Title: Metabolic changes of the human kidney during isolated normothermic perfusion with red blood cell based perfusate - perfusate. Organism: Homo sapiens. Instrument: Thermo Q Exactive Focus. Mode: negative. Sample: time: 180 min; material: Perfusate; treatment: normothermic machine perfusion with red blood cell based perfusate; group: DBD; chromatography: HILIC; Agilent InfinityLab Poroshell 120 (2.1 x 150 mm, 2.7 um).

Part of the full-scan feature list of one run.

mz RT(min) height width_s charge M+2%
158.956 4.31 8.4e4 280 - -
332.915 4.32 5.5e4 26 - -
357.937 4.33 3.8e4 74 - -
96.986 4.36 9.2e4 311 - -
105.019 4.42 3.6e4 3 - -
134.937 4.44 3.4e4 19 - -
243.062 4.47 1.1e5 50 1 -
134.853 4.48 3.5e4 7 - -
407.032 4.51 6.3e4 128 - -
148.970 4.51 3.7e4 103 - -
137.072 4.52 4.8e4 240 - -
404.014 4.52 4.5e4 226 - -
319.152 4.52 4.5e4 209 - -
187.051 4.55 3.8e4 102 - -
204.924 4.55 3.9e4 107 - -
120.996 4.56 3.9e4 68 - -
123.056 4.59 2.2e5 346 - -
223.082 4.65 2.4e5 43 - -
119.000 4.67 2.8e4 13 - -
163.061 4.69 4.9e4 37 - -
226.057 4.73 5.8e4 45 - -
204.066 4.76 9.8e4 55 - -
306.057 4.76 3.4e4 43 - -
152.939 4.78 3.1e4 55 - -
81.046 4.82 6.4e4 250 - -
254.015 4.87 3.2e4 60 - -
267.073 4.89 1.4e5 48 - -
140.986 4.93 7.3e4 118 - -
105.019 5.03 4.2e4 53 - -
127.001 5.05 1.7e5 62 - -
176.983 5.05 5.2e4 57 - -
147.004 5.08 5.2e4 230 - -
115.040 5.09 1.5e5 48 - -
143.991 5.09 3.5e4 54 - -
111.020 5.20 9.5e4 396 - -
189.040 5.29 3.9e4 48 - -
89.047 5.33 8.0e4 5 - -
89.002 5.36 6.9e4 3 - -
147.066 5.38 1.0e5 54 - -
118.927 5.38 5.5e4 3 - -
